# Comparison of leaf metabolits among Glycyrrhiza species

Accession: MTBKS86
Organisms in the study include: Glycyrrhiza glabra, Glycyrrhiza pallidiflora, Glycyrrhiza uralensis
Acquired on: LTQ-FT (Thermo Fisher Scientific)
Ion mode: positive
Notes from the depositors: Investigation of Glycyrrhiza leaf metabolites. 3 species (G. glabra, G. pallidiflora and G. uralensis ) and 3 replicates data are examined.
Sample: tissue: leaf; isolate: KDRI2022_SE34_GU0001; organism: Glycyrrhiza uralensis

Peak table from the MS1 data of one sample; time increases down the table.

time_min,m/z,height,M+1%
35.33,707.204,2.8e4,-
35.33,236.184,2.5e4,-
35.33,756.418,2.3e4,-
35.33,419.192,2.3e4,-
35.36,557.091,9.5e4,24
35.36,459.223,4.8e4,-
35.36,1060.476,4.7e4,52
35.36,519.107,3.2e4,-
35.36,267.549,2.4e4,-
35.36,708.208,2.1e4,-
35.36,220.122,1.8e4,-
35.38,845.439,7.9e4,-
35.38,862.447,6.6e4,-
35.38,862.417,6.0e4,-
35.38,867.371,5.2e4,41
35.38,445.191,5.0e4,19
35.38,974.352,4.8e4,51
35.38,632.228,4.7e4,-
35.38,561.216,4.7e4,-
35.38,1031.498,4.4e4,51
35.38,979.308,4.0e4,-
35.38,439.231,2.8e4,-
35.38,868.407,2.5e4,-
35.38,423.211,2.4e4,-
35.38,267.555,2.2e4,-
35.38,431.220,2.0e4,-
35.38,267.557,1.8e4,-
35.38,481.205,1.7e4,-
35.41,747.248,7.2e4,35
35.41,692.314,3.8e4,-
35.41,742.256,3.5e4,40
35.41,220.121,3.2e4,-
35.41,774.414,2.4e4,-
35.41,725.267,2.3e4,-
35.41,537.124,1.9e4,-
35.43,774.429,9.2e4,43
35.43,457.207,6.5e4,-
35.43,376.029,6.0e4,-
35.43,1028.450,4.6e4,52
35.43,697.269,3.7e4,-
35.43,742.279,3.5e4,-
35.43,479.189,2.7e4,-
35.43,774.388,2.2e4,29
35.46,610.212,2.3e4,-
35.49,241.131,5.7e4,-
35.49,739.280,5.2e4,-
35.49,952.448,4.9e4,-
35.49,243.609,4.4e4,-
35.49,543.081,2.9e4,-
35.49,1073.509,2.8e4,-
35.49,270.097,2.1e4,-
35.52,562.214,9.0e4,29
35.52,465.218,8.9e4,-
35.52,285.170,8.5e4,-
35.52,487.209,8.0e4,-
35.52,567.169,6.7e4,-
35.52,465.228,5.6e4,33
35.52,445.112,4.6e4,46
35.52,241.126,4.1e4,-
35.52,243.603,3.7e4,-
35.52,755.245,3.6e4,-
35.52,243.608,3.4e4,-
35.52,952.477,3.2e4,44
35.52,447.219,3.0e4,-
35.52,522.161,2.8e4,-
35.52,474.234,2.6e4,-
35.52,275.053,2.1e4,-
35.52,774.355,1.8e4,-
35.55,527.228,8.4e4,16
35.55,522.273,7.4e4,-
35.55,505.265,5.5e4,-
35.55,795.146,4.5e4,-
35.55,447.093,3.5e4,-
35.55,524.108,3.1e4,-
35.55,1047.339,3.1e4,-
35.55,241.130,2.7e4,-
35.55,1047.209,2.5e4,-
35.55,263.618,1.9e4,-
35.58,549.104,7.0e4,-
35.58,571.106,6.8e4,-
35.58,679.298,5.3e4,-
35.58,543.081,4.1e4,-
35.58,441.246,3.1e4,-
35.58,398.076,2.8e4,-
35.58,419.264,2.6e4,-
35.58,380.022,2.0e4,-
35.58,535.125,2.0e4,-
35.58,479.119,1.8e4,-
35.58,757.422,1.7e4,-
35.61,634.243,4.4e4,-
35.61,557.127,3.3e4,-
35.61,612.209,2.3e4,-
35.63,556.260,8.9e4,-
35.63,561.216,7.5e4,21
35.63,530.260,7.3e4,-
35.63,996.409,5.8e4,66
35.63,776.408,4.5e4,47
35.63,1001.365,3.8e4,63
35.63,640.318,3.4e4,-
35.63,535.215,2.7e4,-
35.63,605.281,2.1e4,-
35.63,970.487,1.8e4,-
35.63,481.204,1.7e4,-
35.66,1001.460,5.7e4,54
35.66,645.273,4.9e4,-
35.66,557.091,3.7e4,-
35.66,610.275,2.5e4,-
35.66,947.283,2.4e4,-
35.66,459.223,2.3e4,-
35.66,311.995,2.1e4,-
35.66,476.249,2.1e4,-
35.66,666.333,1.7e4,-
35.68,536.112,3.1e4,-
35.68,441.160,3.1e4,-
35.68,451.254,2.9e4,-
35.68,493.135,2.8e4,-
35.68,436.224,1.7e4,-
35.71,473.236,3.2e4,-
35.71,436.205,1.7e4,34
35.73,419.098,8.1e4,-
35.73,560.234,2.2e4,-
35.73,271.188,2.0e4,-
35.73,535.181,1.8e4,-
35.76,478.229,2.6e4,-
35.76,387.107,2.5e4,-
35.76,708.208,2.4e4,-
35.79,833.249,9.0e4,39
35.79,725.266,8.9e4,28
35.79,811.251,4.7e4,44
35.79,811.223,4.2e4,38
35.79,742.256,3.9e4,40
35.79,828.276,3.8e4,-
35.79,828.248,3.5e4,54
35.79,547.145,3.3e4,-
35.79,742.279,3.0e4,32
35.79,972.409,2.9e4,-
35.79,793.329,2.5e4,-
35.79,457.207,2.5e4,-
35.79,747.211,2.5e4,-
35.79,833.202,2.4e4,-
35.79,747.234,1.8e4,-
35.82,631.276,6.7e4,34
35.82,308.001,6.0e4,-
35.82,815.312,5.5e4,54
35.82,431.131,5.2e4,21
35.82,790.424,5.1e4,-
35.82,1039.408,3.8e4,60
35.82,810.339,3.0e4,-
35.82,810.312,2.8e4,53
35.82,465.233,2.3e4,-
35.82,521.130,1.8e4,-
35.82,815.295,1.7e4,-
35.82,598.344,1.7e4,-
35.84,482.260,6.3e4,-
35.84,431.121,5.6e4,23
35.84,377.042,4.6e4,-
35.84,474.234,3.2e4,-
35.84,525.231,2.2e4,-
35.86,1141.542,2.2e4,-
35.86,457.207,2.2e4,-
35.89,757.423,3.6e4,-
35.89,774.450,2.2e4,-
35.89,779.405,2.1e4,-
35.89,549.104,2.1e4,-
35.89,850.314,1.7e4,-
35.89,632.202,1.7e4,-
35.91,1144.408,4.7e4,43
35.91,912.352,3.6e4,44
35.91,877.314,2.2e4,-
35.91,1127.382,2.2e4,-
35.91,1149.365,2.1e4,-
35.91,571.106,1.7e4,-
35.94,647.216,6.7e4,53
35.94,642.261,6.2e4,40
35.94,461.145,1.8e4,-
35.96,774.428,4.7e4,38
35.96,729.310,4.6e4,-
35.96,545.275,3.2e4,-
35.96,707.328,2.8e4,-
35.96,724.320,2.7e4,-
35.96,513.100,2.6e4,-
35.96,491.103,2.3e4,-
36.00,1041.382,6.5e4,46
36.00,1063.365,4.7e4,57
36.00,1105.580,2.4e4,-
36.03,718.301,6.8e4,-
36.06,408.223,4.5e4,-
36.06,755.407,3.3e4,-
36.06,772.434,2.9e4,-
36.06,1235.533,2.8e4,-
36.06,777.390,2.4e4,-
36.06,433.113,2.3e4,-
36.09,525.231,7.0e4,-
36.09,679.188,6.6e4,-
36.09,520.276,6.1e4,-
36.09,901.312,5.9e4,39
36.09,830.346,3.5e4,-
36.09,896.303,2.3e4,-
36.09,503.249,2.2e4,-
36.09,896.335,2.1e4,-
